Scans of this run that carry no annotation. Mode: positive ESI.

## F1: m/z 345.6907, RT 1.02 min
84.037	262
84.074	904
86.092	478
88.033	361
110.067	999
116.066	287
129.098	720
134.040	541
227.115	367
343.235	277

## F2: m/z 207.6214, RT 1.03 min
84.038	970
85.042	99
86.091	309
102.049	101
115.082	350
130.047	999
131.049	87
143.114	546
171.113	161
199.111	82

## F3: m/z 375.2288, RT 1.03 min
86.090	999
116.066	268
129.098	303
157.094	224
171.110	281
199.181	311
205.119	336
233.095	160
262.142	213
270.182	289

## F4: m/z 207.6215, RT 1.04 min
84.038	999
86.090	554
101.066	129
102.048	104
115.081	407
130.046	948
143.116	444
144.116	82
155.116	79
171.112	122

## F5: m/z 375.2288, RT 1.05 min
86.090	999
116.066	640
129.098	403
157.094	315
171.112	541
199.181	403
205.118	499
233.130	653
261.125	364
270.185	420

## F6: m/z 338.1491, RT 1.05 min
84.038	999
102.049	769
130.046	756
148.058	833
157.093	310
185.092	296
199.070	251
217.082	414
245.080	789
298.144	249

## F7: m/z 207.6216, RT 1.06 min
84.038	999
85.040	130
86.090	603
115.082	314
121.089	94
130.046	992
143.116	400
166.122	123
171.113	164
183.151	107

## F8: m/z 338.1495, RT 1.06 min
84.038	999
102.049	593
130.047	564
148.058	635
157.094	288
199.071	382
217.083	366
235.094	195
245.078	717
298.141	238

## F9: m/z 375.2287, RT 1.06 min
86.089	359
116.067	426
136.073	333
171.112	156
199.180	160
205.119	210
233.130	999
261.124	614
270.183	170
279.137	233

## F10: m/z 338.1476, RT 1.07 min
84.037	763
102.049	641
130.045	636
148.057	999
157.095	210
185.091	214
199.070	362
217.082	338
245.077	595
298.142	204

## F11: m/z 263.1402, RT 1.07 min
84.037	72
84.074	88
86.090	592
120.076	87
129.098	116
157.131	498
244.166	401
245.090	252
245.174	114
263.139	999

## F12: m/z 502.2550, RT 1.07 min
86.090	126
199.107	154
227.071	91
227.103	180
243.134	131
244.096	102
331.162	189
344.184	999
345.187	119
431.218	83

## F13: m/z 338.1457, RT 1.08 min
84.037	979
102.048	813
130.045	775
148.057	999
157.094	297
199.070	359
217.080	355
227.065	253
245.076	697
298.140	235

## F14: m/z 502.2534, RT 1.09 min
84.038	221
199.105	138
203.100	95
227.100	249
300.154	123
301.160	103
331.165	170
344.181	999
345.186	182
500.287	102

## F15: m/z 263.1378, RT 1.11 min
86.089	999
129.098	118
130.081	128
147.109	237
157.130	840
158.134	161
171.110	176
185.125	128
244.165	678
263.135	230

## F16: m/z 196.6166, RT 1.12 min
86.088	350
95.054	598
110.063	299
112.106	751
116.065	999
129.099	512
136.079	393
147.046	299
154.063	734
169.129	341

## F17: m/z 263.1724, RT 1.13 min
86.090	659
87.093	118
130.080	98
147.108	147
157.130	999
158.129	128
171.109	147
185.124	128
244.163	415
245.165	114

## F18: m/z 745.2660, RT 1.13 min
171.073	697
199.069	605
244.130	466
328.113	954
426.090	684
495.115	612
510.219	533
608.195	999
647.293	832
745.264	732

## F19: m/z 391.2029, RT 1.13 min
120.076	381
130.046	361
230.138	693
244.128	999
245.131	438
307.167	310
343.119	585
355.188	627
373.199	508
391.204	658

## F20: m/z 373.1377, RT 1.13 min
86.090	103
116.064	381
120.060	118
136.071	364
147.073	66
153.061	41
233.126	999
261.121	627
279.131	172
312.192	44

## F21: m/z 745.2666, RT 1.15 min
171.073	363
199.068	370
328.113	556
397.136	351
426.091	567
513.126	502
608.198	999
626.208	504
647.286	638
745.265	535

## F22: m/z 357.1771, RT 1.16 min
84.036	257
86.089	999
110.064	245
116.065	276
129.091	210
133.056	857
197.125	317
199.178	579
215.139	177
227.174	338

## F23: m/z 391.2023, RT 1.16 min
86.089	378
120.076	492
130.044	378
217.130	634
230.137	999
244.128	924
343.123	790
355.188	783
373.196	547
391.202	701

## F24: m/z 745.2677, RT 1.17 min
171.073	789
199.069	864
328.118	803
397.138	654
426.092	706
513.123	510
608.199	999
626.209	672
647.290	613
745.265	665

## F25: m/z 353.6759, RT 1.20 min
84.074	370
86.089	572
104.046	347
120.073	390
127.081	999
147.108	358
166.083	368
175.087	977
203.087	292
260.198	461

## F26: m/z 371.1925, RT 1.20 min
84.037	248
84.072	90
86.089	316
102.051	84
120.076	251
129.063	165
130.045	631
147.072	999
197.126	238
225.120	84

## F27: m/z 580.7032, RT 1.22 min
84.037	454
130.045	690
133.056	229
147.073	693
181.059	208
185.047	213
201.121	999
245.074	306
262.096	338
484.205	246

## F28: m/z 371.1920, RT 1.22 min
84.036	410
84.074	182
86.088	484
102.049	265
120.072	164
130.044	424
147.072	999
148.073	146
157.093	125
197.126	369

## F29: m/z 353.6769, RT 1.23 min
86.089	222
104.047	188
120.076	495
127.081	999
147.109	408
159.073	224
166.083	275
175.087	819
235.106	282
260.197	442

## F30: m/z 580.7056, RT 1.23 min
84.037	515
101.065	302
102.048	339
130.046	502
147.072	999
153.060	271
201.120	774
228.100	311
244.130	293
262.105	542

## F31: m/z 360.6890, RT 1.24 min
84.073	472
86.089	999
110.067	555
116.065	799
117.067	242
118.077	248
129.098	606
199.177	557
289.160	664
360.688	915

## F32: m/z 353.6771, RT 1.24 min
86.089	339
104.046	237
120.076	528
127.082	999
130.081	256
147.109	262
159.074	253
175.087	767
235.106	503
260.197	461

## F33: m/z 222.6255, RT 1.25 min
84.037	999
86.090	255
116.074	94
130.045	547
136.090	111
173.123	197
174.071	122
199.104	92
201.125	105
202.126	125

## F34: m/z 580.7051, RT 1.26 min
84.036	340
86.089	390
130.046	498
147.074	665
185.057	342
201.119	999
228.098	408
229.112	280
244.132	540
262.108	390

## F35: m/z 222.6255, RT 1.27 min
84.038	839
85.043	103
86.089	206
115.079	307
130.047	999
150.053	106
166.120	155
173.127	408
174.128	115
201.125	324

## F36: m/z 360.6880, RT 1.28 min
84.037	535
84.074	632
86.088	568
110.066	999
116.066	959
117.068	220
118.080	269
129.098	372
289.160	612
360.688	913

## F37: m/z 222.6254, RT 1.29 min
84.037	738
86.089	429
102.047	172
115.078	156
130.044	999
131.050	242
136.093	222
173.127	460
199.110	125
216.991	140

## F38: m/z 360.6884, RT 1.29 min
84.038	196
84.073	325
86.089	407
110.066	823
116.065	950
129.096	591
213.160	198
289.161	393
303.155	195
360.691	999

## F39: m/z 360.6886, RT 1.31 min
84.035	220
84.074	241
86.090	239
110.066	525
116.064	999
129.099	607
209.092	145
213.158	181
289.158	495
360.689	731

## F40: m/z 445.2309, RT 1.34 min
86.089	94
102.049	42
147.071	64
166.050	46
173.124	165
201.120	63
244.128	297
245.112	999
246.116	77
263.103	164

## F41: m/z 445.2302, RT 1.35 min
86.088	74
102.048	86
130.044	57
173.125	120
201.123	78
229.116	44
244.126	142
245.112	999
246.114	60
263.102	83

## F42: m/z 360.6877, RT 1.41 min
84.037	120
84.073	309
110.065	777
116.065	999
129.097	446
176.117	96
226.113	87
289.159	360
303.156	117
360.687	811

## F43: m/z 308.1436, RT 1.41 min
84.037	437
84.074	999
104.046	405
129.097	613
150.054	358
205.094	230
222.120	302
240.132	570
275.137	474
284.140	529

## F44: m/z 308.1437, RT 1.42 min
84.036	403
84.073	603
104.046	293
129.098	999
150.054	476
220.121	204
222.121	217
240.133	457
275.136	231
284.142	540

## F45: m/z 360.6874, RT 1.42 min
84.036	97
84.073	272
110.065	689
116.065	999
129.098	435
176.115	144
239.143	71
289.157	353
303.155	128
360.686	778

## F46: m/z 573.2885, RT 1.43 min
86.090	144
199.105	371
217.079	107
227.100	438
234.107	81
330.175	88
340.188	256
347.192	214
454.233	165
573.289	999

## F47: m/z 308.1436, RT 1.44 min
84.037	562
84.073	630
104.047	381
129.097	999
133.025	217
150.056	274
222.121	358
240.133	584
275.135	284
284.142	901

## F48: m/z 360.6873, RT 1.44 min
84.073	266
86.089	77
110.066	794
116.064	999
129.097	500
176.112	112
239.144	74
289.159	407
303.155	181
360.687	950

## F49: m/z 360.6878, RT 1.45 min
84.073	114
86.089	72
110.066	516
116.065	999
129.098	221
176.116	75
289.157	326
303.155	129
355.160	58
360.688	896

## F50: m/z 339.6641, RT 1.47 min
130.042	217
147.072	477
180.072	193
190.058	610
193.067	214
227.100	224
235.080	999
244.128	280
304.105	430
322.116	704

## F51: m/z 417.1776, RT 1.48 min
125.065	402
159.089	434
197.126	412
256.143	608
284.140	587
303.096	356
316.188	961
320.125	526
415.257	860
417.179	999

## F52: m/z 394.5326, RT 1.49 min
84.038	824
84.073	341
102.048	722
110.066	999
129.097	393
130.046	786
148.058	885
178.130	235
223.153	413
376.190	759

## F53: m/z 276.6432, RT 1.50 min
84.036	120
95.055	98
110.064	999
116.066	227
167.072	108
185.092	118
212.118	366
219.128	96
223.110	160
227.112	137

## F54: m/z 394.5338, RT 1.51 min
84.038	394
102.049	345
110.065	999
129.097	269
130.045	513
148.058	516
178.133	475
223.155	426
251.146	206
376.192	384

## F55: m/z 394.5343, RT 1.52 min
84.038	481
84.074	451
86.089	401
102.048	600
110.066	999
148.056	910
178.131	410
223.152	463
361.201	267
376.195	365

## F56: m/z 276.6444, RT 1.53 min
84.038	339
84.075	173
86.091	229
102.050	251
110.066	999
116.067	262
128.066	145
167.078	206
212.120	316
227.111	294

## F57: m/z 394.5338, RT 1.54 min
84.036	779
84.074	532
86.089	525
102.050	623
110.066	993
129.096	438
130.045	771
148.057	999
223.153	438
376.188	580

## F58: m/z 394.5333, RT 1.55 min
84.037	398
84.073	637
102.048	431
110.065	999
129.097	314
130.045	670
148.057	642
178.129	392
223.152	480
376.189	327

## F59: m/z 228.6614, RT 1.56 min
84.034	154
84.074	294
101.100	190
116.065	999
117.068	248
127.082	168
129.099	468
157.132	193
197.153	140
211.145	118

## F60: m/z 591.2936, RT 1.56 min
110.065	209
129.098	145
178.128	91
183.111	79
223.154	212
251.149	93
332.143	348
474.244	96
587.810	98
591.294	999

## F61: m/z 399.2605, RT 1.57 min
86.089	228
110.067	51
185.162	143
187.105	999
188.108	92
213.121	65
213.158	56
229.154	75
244.125	43
284.159	33

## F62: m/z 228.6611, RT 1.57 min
84.073	767
86.089	586
100.976	136
101.100	154
116.065	999
129.097	649
155.054	182
183.061	141
197.162	195
210.159	232

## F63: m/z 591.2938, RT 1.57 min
110.066	102
129.096	59
148.054	62
185.089	70
223.153	126
251.148	83
332.145	265
517.766	64
588.304	67
591.295	999

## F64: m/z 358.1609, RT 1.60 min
84.037	244
84.073	253
86.089	490
110.065	681
116.065	999
129.097	375
134.040	406
197.126	652
289.158	241
303.155	142

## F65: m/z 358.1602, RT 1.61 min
84.036	333
86.089	592
110.064	766
116.065	999
129.096	591
134.040	520
197.126	834
225.119	259
289.159	295
303.152	226

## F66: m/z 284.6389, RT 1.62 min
86.089	378
98.053	391
110.064	999
126.050	694
137.066	276
143.112	172
144.062	321
194.104	132
227.111	871
240.114	119

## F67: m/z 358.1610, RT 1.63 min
84.036	318
84.073	330
86.089	653
110.065	733
116.065	999
129.095	281
134.040	833
197.126	868
225.122	243
289.158	446

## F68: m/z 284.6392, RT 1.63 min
84.038	210
86.087	286
98.053	589
102.048	200
110.065	999
126.049	440
137.065	488
143.109	181
220.115	177
227.112	383

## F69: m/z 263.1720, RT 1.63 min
86.089	854
116.067	356
117.068	139
120.075	999
157.129	898
185.126	189
203.083	170
244.164	788
245.166	154
251.082	214

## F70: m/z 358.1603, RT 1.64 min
84.037	377
86.089	705
88.032	250
110.064	588
116.026	283
116.065	842
129.096	403
134.041	732
197.125	999
289.158	326

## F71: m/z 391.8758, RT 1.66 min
84.073	999
86.090	699
102.047	400
110.065	461
129.097	669
130.043	498
147.070	305
148.057	410
217.118	719
244.129	421

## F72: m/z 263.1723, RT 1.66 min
84.074	280
86.089	418
116.065	698
120.077	999
147.109	273
157.130	918
171.111	269
185.127	227
244.157	276
251.074	287

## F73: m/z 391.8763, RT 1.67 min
84.037	396
84.074	999
86.089	465
102.048	248
110.066	295
129.098	509
130.043	199
148.056	381
217.117	676
244.126	424

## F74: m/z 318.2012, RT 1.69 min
86.089	297
102.049	162
116.065	121
142.083	243
148.056	362
171.146	196
173.125	999
174.128	169
199.140	153
201.121	463

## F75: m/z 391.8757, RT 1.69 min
84.037	413
84.073	999
86.090	456
102.049	444
116.065	280
129.096	545
130.044	369
148.055	458
217.120	484
244.128	798

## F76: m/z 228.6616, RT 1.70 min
84.073	937
85.078	104
86.091	287
116.065	999
129.098	403
138.124	161
172.023	92
173.051	96
183.146	208
211.136	116

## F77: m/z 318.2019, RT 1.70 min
86.090	606
102.049	317
130.045	202
142.082	540
148.055	593
171.144	280
173.126	999
199.138	174
199.176	316
201.121	293

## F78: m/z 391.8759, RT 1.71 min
84.037	401
84.072	726
86.089	999
102.048	598
110.066	570
129.098	737
130.045	584
199.102	374
217.118	955
244.129	977

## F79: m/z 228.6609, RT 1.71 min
84.072	447
85.077	91
86.089	449
101.100	199
111.086	75
116.065	999
129.098	639
183.144	120
197.163	250
211.141	94

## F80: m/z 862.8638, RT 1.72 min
121.021	134
167.030	124
171.109	95
197.045	91
204.084	102
274.092	999
275.096	101
292.101	481
777.404	311
778.400	130

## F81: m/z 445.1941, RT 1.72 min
84.036	491
102.048	651
104.044	460
116.064	391
130.045	967
130.080	400
147.071	999
247.111	365
299.122	311
316.133	363

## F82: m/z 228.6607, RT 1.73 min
84.073	712
86.088	366
101.100	107
116.065	999
117.066	135
129.098	541
138.121	87
183.145	147
197.166	151
211.143	82

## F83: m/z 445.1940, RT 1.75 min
84.038	329
102.049	570
104.049	301
130.045	827
142.081	226
147.072	999
229.152	364
258.106	234
299.124	311
330.165	237

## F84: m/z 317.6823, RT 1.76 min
84.037	450
102.049	494
129.097	602
130.045	461
136.070	999
142.082	729
148.057	849
159.110	831
173.125	488
244.128	736

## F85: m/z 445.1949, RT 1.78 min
84.036	174
86.090	188
102.048	444
130.046	334
142.083	111
147.073	999
203.100	201
241.083	132
299.128	115
316.130	142

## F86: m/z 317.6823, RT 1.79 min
84.074	285
129.098	439
130.046	351
136.071	999
142.081	333
148.056	406
159.110	706
187.106	367
227.099	199
244.128	447

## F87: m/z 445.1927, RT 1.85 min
84.035	535
86.089	261
102.049	717
130.046	705
133.056	247
142.080	299
147.074	999
213.126	271
258.106	520
299.117	243

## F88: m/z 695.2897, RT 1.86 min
104.044	381
188.068	374
203.099	238
233.095	380
261.089	552
330.112	225
431.153	310
435.206	296
578.214	364
695.292	999

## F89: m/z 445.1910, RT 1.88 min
84.037	351
101.062	130
102.048	416
130.045	729
142.083	157
147.072	999
213.123	247
258.105	498
299.126	252
443.249	124

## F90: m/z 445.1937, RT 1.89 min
84.036	600
102.049	767
116.065	203
130.045	999
142.082	172
147.073	932
241.082	248
258.107	190
299.120	241
443.251	184

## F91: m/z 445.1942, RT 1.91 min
84.037	328
86.088	178
102.049	474
130.046	561
147.073	999
197.127	111
229.154	173
241.085	188
258.106	320
299.123	131

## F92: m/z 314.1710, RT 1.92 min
84.037	537
86.089	414
90.048	131
102.049	115
110.065	145
129.059	195
142.083	168
148.057	170
197.126	999
225.122	183

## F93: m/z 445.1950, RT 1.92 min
84.036	605
86.090	169
102.050	999
130.045	590
142.082	483
147.072	893
227.101	156
229.153	497
258.109	487
299.126	209

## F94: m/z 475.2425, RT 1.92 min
86.089	578
197.125	394
201.121	502
215.104	470
217.079	752
231.100	451
243.136	620
245.080	409
344.145	638
475.241	999

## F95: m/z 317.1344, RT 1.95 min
84.036	296
102.050	388
116.064	267
130.044	448
136.072	282
142.082	964
148.055	999
159.109	309
173.123	410
198.130	259

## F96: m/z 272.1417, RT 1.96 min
84.035	999
86.090	569
143.115	840
148.055	335
171.109	208
198.120	243
226.112	390
235.066	245
259.071	196
268.165	303

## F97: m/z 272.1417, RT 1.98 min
84.036	819
86.089	999
102.048	322
115.081	192
130.042	530
143.113	718
148.055	391
226.115	412
229.033	163
259.063	269

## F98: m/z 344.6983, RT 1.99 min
84.073	999
86.090	965
116.064	364
120.061	772
129.098	429
186.123	806
197.130	669
200.134	364
217.118	407
326.170	515

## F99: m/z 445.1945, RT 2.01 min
84.036	657
86.089	216
102.049	698
130.045	645
147.072	999
201.122	297
219.133	349
229.114	214
241.078	214
245.111	573

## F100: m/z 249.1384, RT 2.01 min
84.074	277
86.088	384
87.049	168
115.080	221
127.082	687
155.078	999
158.043	112
213.087	442
227.133	96
240.080	120

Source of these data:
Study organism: Homo sapiens
Acquired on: maXis
Material: culture supernatant
Strain: Staphylococcus epidermidis NIH04008
Setting: aerobic
Extract: SPE, 100% methanol elution
Method: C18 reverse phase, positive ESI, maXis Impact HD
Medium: tryptic soy broth
Data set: HMP cultures full set
